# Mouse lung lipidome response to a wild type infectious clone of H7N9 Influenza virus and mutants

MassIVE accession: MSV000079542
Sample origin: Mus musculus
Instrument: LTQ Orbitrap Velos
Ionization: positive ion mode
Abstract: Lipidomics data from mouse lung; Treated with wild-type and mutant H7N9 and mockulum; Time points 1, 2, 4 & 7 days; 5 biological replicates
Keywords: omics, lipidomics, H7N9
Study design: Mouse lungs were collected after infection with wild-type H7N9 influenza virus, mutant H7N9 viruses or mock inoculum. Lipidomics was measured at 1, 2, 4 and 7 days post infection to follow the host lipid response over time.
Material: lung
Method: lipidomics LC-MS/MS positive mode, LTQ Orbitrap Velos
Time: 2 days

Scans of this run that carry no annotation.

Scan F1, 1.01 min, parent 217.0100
strong (>30%): 175.9853 155.0704 173.0809
medium (5-30%): 193.9957 158.0125 117.9598 133.9749 111.0443 98.9754 115.9641 212.8784 199.0965 157.9746 194.8689
weak (<5%): 175.1119 156.8880 175.1489 136.8405 123.9625 199.0537 184.0601

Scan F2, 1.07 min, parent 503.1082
strong (>30%): 281.0616 415.0775
medium (5-30%): 221.0425 486.4295 431.8294 461.8116 341.0158 422.5190 385.8681 460.7617 421.0742 484.6704 397.4037 427.2921 458.2320 319.8922 440.2684 300.0669 308.1264 153.0902 246.2025 476.6788

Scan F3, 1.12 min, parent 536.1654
strong (>30%): 299.0620 281.0514 149.0450 415.0370
medium (5-30%): 344.9764 359.0291 221.0844 167.0555 223.0636 341.0179 239.0949
weak (<5%): 326.9655 147.0656 225.0430 355.0692 503.1029 297.0826 283.0326

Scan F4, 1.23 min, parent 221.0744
strong (>30%): 161.0557 179.9462 203.1313 179.1364 175.9545
medium (5-30%): 162.0584 177.1998 165.2120 149.0588 137.0354 123.0974 147.0516 151.1398 175.0888
weak (<5%): 153.1025 95.1073 139.0648 81.0561 133.0932 204.0312 119.1324 159.1519

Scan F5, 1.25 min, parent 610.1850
strong (>30%): 355.0699 285.0098
medium (5-30%): 221.0842 299.0620 149.0449 281.0514 239.0948 400.9851 415.0371 418.9955 266.9989
weak (<5%): 344.9771 167.0551 225.0431 489.0535 268.9792 147.0663 339.0382 359.0301

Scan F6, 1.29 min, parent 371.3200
strong (>30%): 259.1517 129.0184 241.0861
medium (5-30%): 147.0620 355.1622 329.0680 353.2426 111.0431 354.1991
weak (<5%): 195.1175 330.7919 329.8800 311.1263 295.1107 133.1174 326.2480 336.0519 195.7740 257.9465 271.1335 305.3629 343.1863

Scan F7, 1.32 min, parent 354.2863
strong (>30%): 103.0309 175.0767 337.2421
medium (5-30%): 312.8833 336.2041 267.0365 313.9102 309.2978
weak (<5%): 294.0201 283.1285 310.2015 295.2128 285.0193 332.0522 88.1160 238.2231 332.7137 297.9174 269.1648 292.2524 291.2811 164.1400

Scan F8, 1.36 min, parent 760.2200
strong (>30%): 281.0605 505.1950 431.1078 282.0966 283.0696 504.1483
medium (5-30%): 371.2499 503.1920 429.0914 341.1270 430.2193 343.1995 415.0550 445.1304 743.4598 355.0623 417.0889 742.6332 267.2055 341.9984 265.0450
weak (<5%): 357.1434

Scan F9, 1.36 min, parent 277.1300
strong (>30%): 98.9755 233.0591
medium (5-30%): 206.0303 191.0481 253.8629 205.0264 234.0901 235.8517 234.9176 116.9861 149.0234 231.0441
weak (<5%): 102.0146 219.8738 168.1172 206.2531

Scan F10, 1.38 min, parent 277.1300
strong (>30%): 203.0266 259.2056
medium (5-30%): 233.0926 205.1529 230.9276 206.0913 241.2296 236.2671 191.2006 260.1207 221.1712 123.0923 193.1270 217.0870 267.9220
weak (<5%): 203.9292 147.0858 218.1788 159.0056 93.0781 232.1299 165.0827

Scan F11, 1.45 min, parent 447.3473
strong (>30%): 289.0515 431.0355 141.0195
medium (5-30%): 307.1409 85.0960 149.0470 429.5046
weak (<5%): 402.2227 389.1357 342.9718 209.2564 366.0044 406.1496 136.8510 343.9426 403.0922 383.9698 359.8469 370.2706 411.2365 415.2230 431.9346

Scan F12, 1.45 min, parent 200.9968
strong (>30%): 159.9703 157.0273
medium (5-30%): 177.9809 142.0038 118.9676 159.0066 160.0138 100.9570 133.9911 115.9806 173.9935 185.0332 136.9543 125.9725 170.0098
weak (<5%): 139.9880 140.9961 175.0379 128.9633 114.1152 154.9652 118.9432

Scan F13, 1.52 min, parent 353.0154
strong (>30%): 335.3314
medium (5-30%): 317.2830 311.9247 151.1472 123.0893 289.1745 279.2075 191.1732 280.2543 336.0254 213.1163 333.2221 223.1557 125.1628 311.0487 292.2472 308.2743 295.0656 345.2659 193.2159 195.1219 163.1563

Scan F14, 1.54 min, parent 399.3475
strong (>30%): 255.1031
medium (5-30%): 273.1379 128.9739 299.2179 381.2234 357.7580 111.0132 382.1522
weak (<5%): 341.0156 358.7242 269.2407 354.3995 286.9958 241.1870 256.1364 353.3628 127.1189 147.0895 301.1332 199.2316 213.1936 355.3771

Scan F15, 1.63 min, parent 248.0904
strong (>30%): 205.0099 204.0876
medium (5-30%): 203.2198 188.0558 231.0966 165.1595
weak (<5%): 176.0728 164.1274 221.0674 230.1176

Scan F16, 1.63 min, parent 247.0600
strong (>30%): 203.0326 247.0593
medium (5-30%): 201.0170 157.0272 204.0366 187.0379
weak (<5%): 204.0176 185.0223 159.0067 171.0181 143.0114 159.0430 161.0224

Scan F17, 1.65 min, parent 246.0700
strong (>30%): 203.0325
medium (5-30%): 201.0168 186.0535 158.0223
weak (<5%): 159.0061 159.0425 171.0170 143.0116 157.0269 140.9958 161.0224

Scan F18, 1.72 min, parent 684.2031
strong (>30%): 359.0292 341.0183 355.0701 221.0844 429.0894 225.0435
medium (5-30%): 149.0451 285.0100 239.0951 299.0621 281.0518 400.9837 418.9932 167.0551 223.0633 475.0006
weak (<5%): 147.0652 207.0328 307.7768 295.1052 346.1256 260.9376

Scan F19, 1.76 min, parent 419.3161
strong (>30%): 275.0662 127.0684 293.2096
medium (5-30%): 149.0324 85.0739 383.1866 378.8018 377.1522
weak (<5%): 374.0556 216.0486 167.0475 396.9754 186.1932 265.2385 289.2746 361.2429 383.8507 356.2852 377.8330 171.0103 213.2116 402.2484

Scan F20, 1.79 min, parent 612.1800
strong (>30%): 357.0679 355.0699 356.0704 221.0845
medium (5-30%): 285.0097 287.0074 149.0451 299.0620 239.0943 281.0514 417.0357 402.9809 286.0107 223.0797 283.0509 420.9941 301.0603 300.0650 401.9875 151.0429 167.0565 222.0846

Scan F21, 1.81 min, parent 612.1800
strong (>30%): 357.0040 355.0370 356.0325
medium (5-30%): 579.1397 595.2145 283.0721
weak (<5%): 594.5195 269.0152 373.1551 221.0298 357.9191 281.0627 416.9758 372.1035 371.1466 282.1003 593.6345 223.1151 571.0103 268.0686 577.4870 480.2949

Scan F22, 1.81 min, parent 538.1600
strong (>30%): 149.0451 301.0594 299.0623 283.0487 281.0515 346.9739 282.0521 300.0624
medium (5-30%): 417.0352 151.0419 167.0556 361.0258 344.9766 345.9786 150.0442 221.0844 328.9641 225.0466 223.0648 343.0166 147.0648
weak (<5%): 239.0971

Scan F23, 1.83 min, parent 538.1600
strong (>30%): 521.1012 505.1602
medium (5-30%): 283.0505 281.0597 281.9886
weak (<5%): 519.9526 504.0228 505.9803 475.2260 496.6945 522.2375

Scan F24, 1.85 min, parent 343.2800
strong (>30%): 231.1873 243.2100 325.2384 119.1509 240.2447 280.2480 326.2382
medium (5-30%): 101.0629 327.0719 277.3412 284.8712 297.2191 287.1726 113.1046 307.2535 282.8307 229.0872 301.1238 301.8722 268.0589 299.7514 283.9251

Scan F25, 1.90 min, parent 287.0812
strong (>30%): 177.0122
medium (5-30%): 270.2218 269.1889 227.1265 205.0047
weak (<5%): 187.0047 97.0601 224.8714 259.8619 245.1587 251.0916 241.0999 279.1040 255.1232 225.8962 211.2612 270.9850 151.0051 98.9547 111.0551 227.9367 138.0069

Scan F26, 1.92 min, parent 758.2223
strong (>30%): 299.0623 149.0451 281.0519 359.0283 355.0710 221.0850 415.0373 341.0183 225.0435
medium (5-30%): 344.9765 239.0963 429.0870 167.0556 285.0118 147.0657 722.2313 338.7816 598.5213 515.0235 182.8332
weak (<5%): 365.0167 402.2933

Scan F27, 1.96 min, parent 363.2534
strong (>30%): 247.1041 148.9772 99.0945
medium (5-30%): 345.1332 265.1282 346.0432
weak (<5%): 300.2020 318.1870 245.2103 321.9464 213.0634 326.9643 209.1451 281.1104 169.2095 274.0911 167.0771 322.8855 320.7797 135.0817 303.2732 231.2328

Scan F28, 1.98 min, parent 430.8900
strong (>30%): 320.8380 318.8372 343.0504
medium (5-30%): 342.0151 389.7330 413.2523 341.0228 367.1672 385.2304 210.9036 208.9152 368.2353
weak (<5%): 386.2520 386.9127 319.7476 348.9417 414.1588 290.3450 359.0143 321.8005 271.1313 395.2651

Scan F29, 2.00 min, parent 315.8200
strong (>30%): 299.2086 271.1815 274.8890 297.2266 253.1574
medium (5-30%): 298.0386 259.1886 256.9664 187.1192 183.9775 204.9961 270.2821 149.1695 129.0254 241.1432 273.2668 281.2966 231.0971 115.9684 197.1603 211.9913 211.1174

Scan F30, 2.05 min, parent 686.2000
strong (>30%): 431.1110 429.0573
medium (5-30%): 430.1261 355.1133 357.1642 343.0454 341.0123 371.1169 341.9711 447.1635
weak (<5%): 668.4153 283.0862 356.1643 282.1414 281.0531 605.4291 222.0257 669.1946 626.4822 505.1470 645.5807 653.1759

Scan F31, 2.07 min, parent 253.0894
strong (>30%): 235.2225
medium (5-30%): 192.9968 207.1457 197.1361 141.1649 135.1151 195.0212 122.9916 175.1779 189.2310 153.0090 151.1846
weak (<5%): 163.2103 146.8796 212.0069 155.0937 209.0639 225.1720 111.1163 208.2301 137.0726 98.9306

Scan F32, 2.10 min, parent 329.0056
strong (>30%): 252.9021 250.9465
medium (5-30%): 311.2646 175.0258 177.0829
weak (<5%): 312.1591 283.3248 284.1984 209.0534 310.1279 273.2509 189.1010 287.2024 287.9758 254.7496 183.0846 217.1027 235.2675 99.1246 259.3256 256.8112

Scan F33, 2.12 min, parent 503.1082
strong (>30%): 281.0177 415.0412 440.3159 458.4959
medium (5-30%): 486.3716 485.5941 341.0861 494.9373 337.2574 439.2942 258.1884 422.1795 398.9265 443.7807 221.1076 380.1283 384.3401
weak (<5%): 461.7681 469.6855 378.3715 445.2624 285.2205

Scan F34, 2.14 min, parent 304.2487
strong (>30%): 287.1392 286.2139
medium (5-30%): 259.0058 262.9792 233.2308 241.0840 259.8720 263.8804 253.2597 141.0910 146.0192
weak (<5%): 183.0879 122.9218 261.0167 208.0784 255.9297 261.9406 111.9354 127.1457 158.9112 215.0166 138.9828

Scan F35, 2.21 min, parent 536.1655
strong (>30%): 299.0623 281.0516 149.0451 415.0374
medium (5-30%): 344.9769 359.0292 221.0846 167.0556 223.0637 341.0183 326.9662 239.0953
weak (<5%): 147.0660 225.0432 355.0704 503.1085 297.0819 283.0326 399.0082

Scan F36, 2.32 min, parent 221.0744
strong (>30%): 179.1318 203.1969
medium (5-30%): 161.1291 180.0457 137.0671 175.9720 204.0589
weak (<5%): 125.0843 109.0593 204.7681 123.0943 143.1907 163.8399 194.1164 159.0041 163.0564 153.0337

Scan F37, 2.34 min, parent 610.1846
strong (>30%): 355.0703 285.0100
medium (5-30%): 221.0845 299.0622 149.0451 281.0516 239.0950 400.9850 415.0369 418.9958 266.9994
weak (<5%): 344.9765 167.0553 225.0433 489.0553 373.0845 326.9640 268.9784 359.0266

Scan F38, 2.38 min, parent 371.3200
strong (>30%): 259.1178 241.0599
medium (5-30%): 146.9743 355.0896 128.9847 328.9985 194.9315 329.9668 111.0555
weak (<5%): 353.0741 354.1186 326.2190 311.1361 268.2665 260.0510 294.9814 330.7718 356.0578 310.1019 315.1481 269.1470 287.0777

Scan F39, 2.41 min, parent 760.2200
strong (>30%): 281.0134 505.2326 431.0286 503.1205
medium (5-30%): 283.0799 504.1261 429.0903 575.5610 371.1547 430.1748 281.9990 743.1409 341.0034 502.2039 342.9593 417.1902 221.2608 411.4047
weak (<5%): 700.4299 693.9188 268.9995 267.1011

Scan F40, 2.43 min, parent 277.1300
strong (>30%): 203.1094 259.2300
medium (5-30%): 233.0295 231.0902 217.1201 235.8376 157.0815 116.9011 234.8884 236.8553 206.1616 260.1620 249.1917 201.9599
weak (<5%): 201.1733 148.9126 219.0982 151.1320 185.0449 123.1268 165.0431 127.1649

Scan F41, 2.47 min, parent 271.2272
strong (>30%): 253.1641 254.2718 211.2425
medium (5-30%): 235.2798 229.1397 137.1707 230.0715 197.1743 225.2291 183.2015 169.1245 145.0540 159.1459 200.9842
weak (<5%): 230.8045 203.1379 194.1989 199.1600 151.0088 196.2120 255.3181 215.2754

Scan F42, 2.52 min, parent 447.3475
strong (>30%): 289.1115 141.0280 431.1551 307.1841
medium (5-30%): 99.0648 429.3495 430.4684 402.3427 148.9879 288.0520 384.2944
weak (<5%): 389.2773 343.0594 366.2509 419.3706 350.3363 404.8511 289.9218 386.7915 281.1132 342.2837 211.0325

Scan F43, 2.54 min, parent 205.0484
strong (>30%): 163.9362
medium (5-30%): 187.1705 145.0301
weak (<5%): 160.9669 177.0770 123.0066 125.1092 162.9725 135.0244 181.9423 188.0686 132.8750

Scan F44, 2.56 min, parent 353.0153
strong (>30%): 335.2689 311.8799
medium (5-30%): 293.1384 317.2537 334.3465 123.0860 336.2747 287.2923 97.1140 151.1349 187.1780 309.2682 275.2043 295.0539 109.0909 137.0547 292.1644 290.1511 139.1758 289.1861 211.1988 282.2311

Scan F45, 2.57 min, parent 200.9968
strong (>30%): 159.9702 177.9807
medium (5-30%): 157.0271 118.9675 142.0037 159.0065 115.9805 100.9569 133.9909 160.0134
weak (<5%): 136.9543 170.0099 185.0332 125.9724 173.9934 139.9880 111.0445 140.9960 175.0373 114.1155 114.0554 154.9651

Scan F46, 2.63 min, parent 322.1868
strong (>30%): 277.1327
medium (5-30%): 305.1895 304.3246 278.0395 286.2505 279.1949
weak (<5%): 280.8977 242.8892 259.2125 204.1251 306.2924 185.1256 202.1171 247.0377 192.0417 231.0692 176.0745 166.0282 281.7561 294.2040 290.0587 271.9736

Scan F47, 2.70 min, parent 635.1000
strong (>30%): 500.0079 305.9987 617.0775
medium (5-30%): 288.0818 330.0374 618.1179 135.9429 537.1736 501.0961 306.9605
weak (<5%): 589.3528 545.7228 554.6306 455.2068 571.4000 332.3086 482.0932 348.0455 483.0841 612.9726 231.1751 600.0127

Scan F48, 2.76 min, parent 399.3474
strong (>30%): 255.1408
medium (5-30%): 273.1708 299.1527 129.0592 381.2287 355.1824 354.2435
weak (<5%): 382.1415 111.0128 199.1780 269.1706 328.0675 147.0398 318.9576 309.1635 307.7773 356.2266 357.2660 358.1573 322.1887 368.3189 249.1422

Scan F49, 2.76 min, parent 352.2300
strong (>30%): 307.0347
medium (5-30%): 181.0259 112.0507 138.0224 204.2144 238.1022
weak (<5%): 101.0593 117.1126

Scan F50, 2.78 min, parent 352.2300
strong (>30%): 307.0227 334.2315
medium (5-30%): 289.1112 335.1362 320.1066 307.9892 316.2900
weak (<5%): 271.2540 97.1252 101.1064 112.0720 231.1009 165.1476 317.1830 210.0927 237.1989 324.2391 111.0185 99.0923 278.2623 289.8761 223.0427

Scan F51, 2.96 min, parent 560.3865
strong (>30%): 543.4115 542.3380 497.3591 515.3533 487.2656 479.3554
medium (5-30%): 417.2307 388.3123 516.3743 525.3293 528.3480 504.1685 517.2288 431.1477 387.4046 469.0946 435.2826 362.8768 496.4714 442.3205 461.3069 439.2183

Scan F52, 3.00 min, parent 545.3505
strong (>30%): 527.2924 482.4128 528.2933
medium (5-30%): 500.3369 501.3869 380.2495 464.3808 510.3540 445.4034 303.1871 447.3110 485.3635 509.4645 420.3041 373.3844 441.4931 465.3653 529.2176 481.0128 409.0876 265.9596 317.2318

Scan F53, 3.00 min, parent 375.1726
strong (>30%): 263.0471 319.1100
medium (5-30%): 375.1728

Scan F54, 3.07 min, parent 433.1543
strong (>30%): 377.0596 321.0068 433.1566 279.0692
medium (5-30%): 335.1559 244.9358 415.3040 215.0798 223.0129 424.7796 416.2604 377.7381
weak (<5%): 322.8869 159.0284 271.2011 147.0294 226.9308 387.1729 414.3523 193.0934 333.7632 369.4420

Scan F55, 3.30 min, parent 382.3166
strong (>30%): 103.0452 175.0612 364.2519
medium (5-30%): 337.3475 338.3029 365.2692
weak (<5%): 336.3174 346.3705 319.3084 322.2618 350.2784 185.1896 323.2010 347.3048 340.2805 318.3464 321.2801 324.3134 339.2022 257.0634 348.2785 309.2936

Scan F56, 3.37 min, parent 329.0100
strong (>30%): 234.0398 154.0735 233.0365 252.0502 230.1044 98.9844
medium (5-30%): 153.0712 251.0472 229.0966 172.0842 310.0708 216.0276 297.1933 214.1555 235.0435

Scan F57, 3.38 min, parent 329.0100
strong (>30%): 283.1851 284.1886 253.0041
medium (5-30%): 250.9718
weak (<5%): 311.2046 175.0003 177.1127 251.8405 310.2725 269.2371 285.1985 312.2751 133.1427

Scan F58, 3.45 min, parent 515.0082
strong (>30%): 186.9955 268.9990 104.9925
weak (<5%): 202.9694 120.9665 284.9728

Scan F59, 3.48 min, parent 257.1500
strong (>30%): 92.9115 140.0751 104.1309 174.9524
medium (5-30%): 213.1896 242.9735 237.2006 239.0017 120.9293
weak (<5%): 99.0897 187.1890 225.7891 94.9504 78.9927 224.9886 240.2918 176.8024 136.8775 132.1065 161.1189 125.0824

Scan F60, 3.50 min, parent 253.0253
strong (>30%): 170.9843 235.1533 197.0176
medium (5-30%): 217.1806 186.9490 211.0917 105.0432 207.1568 193.1563 225.1179 111.1083 236.0537 141.0716 163.0219 222.9612 144.9436 195.1740 175.0741
weak (<5%): 209.2432 169.0881 177.0270 121.0762

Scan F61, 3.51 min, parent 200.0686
strong (>30%): 200.0686 140.9951
medium (5-30%): 158.9791 157.9750 116.9719 176.9892
weak (<5%): 175.9856 158.9683 134.9595 132.9992 98.9753 113.9851 98.9614 117.9760 114.9838 171.1925 174.0098 191.9170 116.9995

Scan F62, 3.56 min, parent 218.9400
strong (>30%): 136.9403
medium (5-30%): 159.0652
weak (<5%): 177.9807 130.0865 135.1171 120.9664 107.0858

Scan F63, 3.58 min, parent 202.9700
strong (>30%): 161.9678 162.0060 159.9906 159.0227 179.9784
medium (5-30%): 201.0169 120.9652 180.0166 143.9991 161.0019 119.9956 156.9930 133.9749 135.9885 102.9545 161.0222 159.0427 159.0067 171.0177 138.9518 117.9782 157.9750
